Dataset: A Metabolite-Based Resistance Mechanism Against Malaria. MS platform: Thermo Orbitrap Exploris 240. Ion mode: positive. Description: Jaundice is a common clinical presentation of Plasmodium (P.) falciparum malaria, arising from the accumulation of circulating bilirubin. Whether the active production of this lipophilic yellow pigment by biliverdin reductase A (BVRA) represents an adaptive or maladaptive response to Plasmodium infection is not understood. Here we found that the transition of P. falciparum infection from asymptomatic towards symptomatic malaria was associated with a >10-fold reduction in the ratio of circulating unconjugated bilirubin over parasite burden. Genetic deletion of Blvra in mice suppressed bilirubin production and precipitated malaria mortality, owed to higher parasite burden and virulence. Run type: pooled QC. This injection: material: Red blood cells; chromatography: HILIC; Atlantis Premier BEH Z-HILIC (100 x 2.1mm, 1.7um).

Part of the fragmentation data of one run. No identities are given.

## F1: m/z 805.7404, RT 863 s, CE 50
|| Ion m/z || Height ||
|| 1591.559 || 999 ||
|| 3866.974 || 940 ||

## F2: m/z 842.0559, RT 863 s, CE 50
|| Ion m/z || Height ||
|| 654.366 || 999 ||
|| 751.437 || 855 ||
|| 700.583 || 808 ||
|| 702.363 || 779 ||

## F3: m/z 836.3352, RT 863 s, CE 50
|| Ion m/z || Height ||
|| 110.071 || 999 ||
|| 120.081 || 851 ||
|| 421.288 || 773 ||
|| 518.883 || 757 ||
|| 197.014 || 752 ||
|| 395.951 || 710 ||
|| 587.990 || 706 ||

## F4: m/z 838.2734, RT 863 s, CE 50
|| Ion m/z || Height ||
|| 425.012 || 999 ||
|| 148.874 || 969 ||
|| 143.218 || 838 ||

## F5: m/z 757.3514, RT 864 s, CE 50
|| Ion m/z || Height ||
|| 467.192 || 999 ||
|| 694.239 || 937 ||
|| 523.838 || 922 ||
|| 750.408 || 875 ||

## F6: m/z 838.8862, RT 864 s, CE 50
|| Ion m/z || Height ||
|| 110.072 || 999 ||
|| 120.081 || 506 ||
|| 89.287 || 295 ||
|| 586.126 || 291 ||
|| 98.800 || 287 ||
|| 105.509 || 249 ||

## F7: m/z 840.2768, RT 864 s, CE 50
|| Ion m/z || Height ||
|| 3072.555 || 999 ||
|| 2429.503 || 996 ||
|| 5951.444 || 978 ||
|| 5006.539 || 919 ||

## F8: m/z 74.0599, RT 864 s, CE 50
|| Ion m/z || Height ||
|| 46.065 || 999 ||
|| 74.060 || 89 ||

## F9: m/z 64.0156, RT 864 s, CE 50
|| Ion m/z || Height ||
|| 57.712 || 999 ||
|| 61.040 || 882 ||
|| 50.364 || 863 ||

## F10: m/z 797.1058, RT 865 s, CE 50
|| Ion m/z || Height ||
|| 654.358 || 999 ||
|| 767.444 || 815 ||
|| 553.304 || 383 ||
|| 600.310 || 363 ||
|| 729.409 || 336 ||
|| 655.369 || 333 ||
|| 669.367 || 328 ||
|| 768.462 || 314 ||
|| 538.222 || 278 ||
|| 749.443 || 272 ||
|| 467.189 || 270 ||
|| 696.360 || 259 ||
|| 586.085 || 238 ||
|| 771.955 || 233 ||
|| 637.323 || 220 ||
|| 462.247 || 208 ||

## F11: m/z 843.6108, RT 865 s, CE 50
|| Ion m/z || Height ||
|| 860.478 || 999 ||
|| 2522.607 || 991 ||
|| 1254.810 || 966 ||

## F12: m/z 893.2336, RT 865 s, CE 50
|| Ion m/z || Height ||
|| 601.322 || 999 ||
|| 484.965 || 972 ||

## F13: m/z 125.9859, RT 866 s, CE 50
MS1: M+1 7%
|| Ion m/z || Height ||
|| 108.045 || 999 ||
|| 84.960 || 682 ||
|| 49.288 || 485 ||
|| 47.185 || 478 ||
|| 41.346 || 469 ||
|| 117.323 || 461 ||
|| 52.824 || 444 ||
|| 80.191 || 440 ||
|| 41.288 || 394 ||

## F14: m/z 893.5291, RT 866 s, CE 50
|| Ion m/z || Height ||
|| 767.450 || 999 ||

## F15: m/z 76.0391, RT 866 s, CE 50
|| Ion m/z || Height ||
|| 76.039 || 999 ||
|| 60.016 || 625 ||
|| 41.105 || 589 ||

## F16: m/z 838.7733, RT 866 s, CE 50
|| Ion m/z || Height ||
|| 110.071 || 999 ||
|| 354.195 || 400 ||
|| 228.425 || 374 ||
|| 95.060 || 358 ||
|| 192.319 || 356 ||
|| 104.378 || 343 ||

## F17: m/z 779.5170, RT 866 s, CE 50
|| Ion m/z || Height ||
|| 1039.057 || 999 ||
|| 1058.858 || 879 ||

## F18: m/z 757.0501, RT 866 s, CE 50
|| Ion m/z || Height ||
|| 472.612 || 999 ||

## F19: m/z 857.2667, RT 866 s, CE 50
|| Ion m/z || Height ||
|| 669.881 || 999 ||

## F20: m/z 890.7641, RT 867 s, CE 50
|| Ion m/z || Height ||
|| 767.435 || 999 ||
|| 654.358 || 740 ||
|| 553.310 || 507 ||
|| 768.454 || 446 ||
|| 655.363 || 367 ||
|| 866.505 || 362 ||
|| 820.484 || 332 ||
|| 772.927 || 317 ||
|| 467.189 || 313 ||
|| 772.424 || 303 ||
|| 637.334 || 295 ||
|| 656.369 || 295 ||
|| 749.439 || 281 ||
|| 766.401 || 234 ||
|| 693.374 || 230 ||
|| 737.407 || 223 ||
|| 763.421 || 222 ||
|| 821.470 || 216 ||
|| 445.209 || 213 ||
|| 530.286 || 210 ||
|| 776.416 || 205 ||
|| 607.347 || 203 ||

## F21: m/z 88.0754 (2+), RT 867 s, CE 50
|| Ion m/z || Height ||
|| 88.076 || 999 ||
|| 70.065 || 467 ||
|| 43.018 || 198 ||
|| 150.980 || 90 ||
|| 50.290 || 86 ||
|| 118.580 || 85 ||
|| 46.473 || 85 ||
|| 48.440 || 85 ||
|| 56.162 || 76 ||
|| 55.934 || 76 ||
|| 77.937 || 72 ||

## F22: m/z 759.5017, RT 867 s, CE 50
|| Ion m/z || Height ||
|| 495.539 || 999 ||

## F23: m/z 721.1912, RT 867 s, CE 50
|| Ion m/z || Height ||
|| 582.846 || 999 ||
|| 532.681 || 928 ||
|| 413.856 || 926 ||
|| 406.802 || 916 ||
|| 640.950 || 909 ||
|| 442.695 || 903 ||
|| 660.182 || 892 ||
|| 493.509 || 864 ||
|| 452.433 || 835 ||
|| 442.823 || 826 ||
|| 507.633 || 821 ||
|| 403.995 || 810 ||
|| 466.507 || 797 ||
|| 582.588 || 695 ||

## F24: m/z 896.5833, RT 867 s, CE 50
|| Ion m/z || Height ||
|| 840.318 || 999 ||
|| 767.564 || 980 ||

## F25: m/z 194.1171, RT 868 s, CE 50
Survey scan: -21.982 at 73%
|| Ion m/z || Height ||
|| 135.044 || 999 ||
|| 194.117 || 510 ||
|| 58.065 || 249 ||
|| 107.049 || 135 ||
|| 159.208 || 88 ||

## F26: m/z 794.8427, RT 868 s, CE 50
|| Ion m/z || Height ||
|| 488.163 || 999 ||
|| 110.071 || 931 ||
|| 256.924 || 894 ||
|| 461.683 || 747 ||

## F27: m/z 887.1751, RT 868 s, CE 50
|| Ion m/z || Height ||
|| 110.071 || 999 ||
|| 120.081 || 370 ||
|| 110.987 || 215 ||
|| 377.244 || 213 ||

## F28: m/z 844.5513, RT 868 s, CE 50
|| Ion m/z || Height ||
|| 4686.784 || 999 ||
|| 954.049 || 823 ||

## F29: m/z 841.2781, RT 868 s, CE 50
|| Ion m/z || Height ||
|| 654.356 || 999 ||
|| 767.437 || 943 ||
|| 553.311 || 572 ||
|| 655.359 || 369 ||
|| 749.449 || 322 ||
|| 772.427 || 299 ||
|| 637.340 || 294 ||
|| 768.452 || 270 ||
|| 820.479 || 263 ||
|| 538.224 || 261 ||
|| 554.295 || 256 ||
|| 445.209 || 251 ||
|| 476.263 || 249 ||
|| 726.393 || 248 ||
|| 807.427 || 248 ||
|| 791.425 || 234 ||
|| 441.188 || 227 ||
|| 467.185 || 215 ||
|| 813.423 || 212 ||
|| 693.388 || 211 ||
|| 400.159 || 208 ||
|| 750.421 || 206 ||

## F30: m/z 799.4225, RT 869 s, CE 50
|| Ion m/z || Height ||
|| 733.217 || 999 ||
|| 764.544 || 893 ||
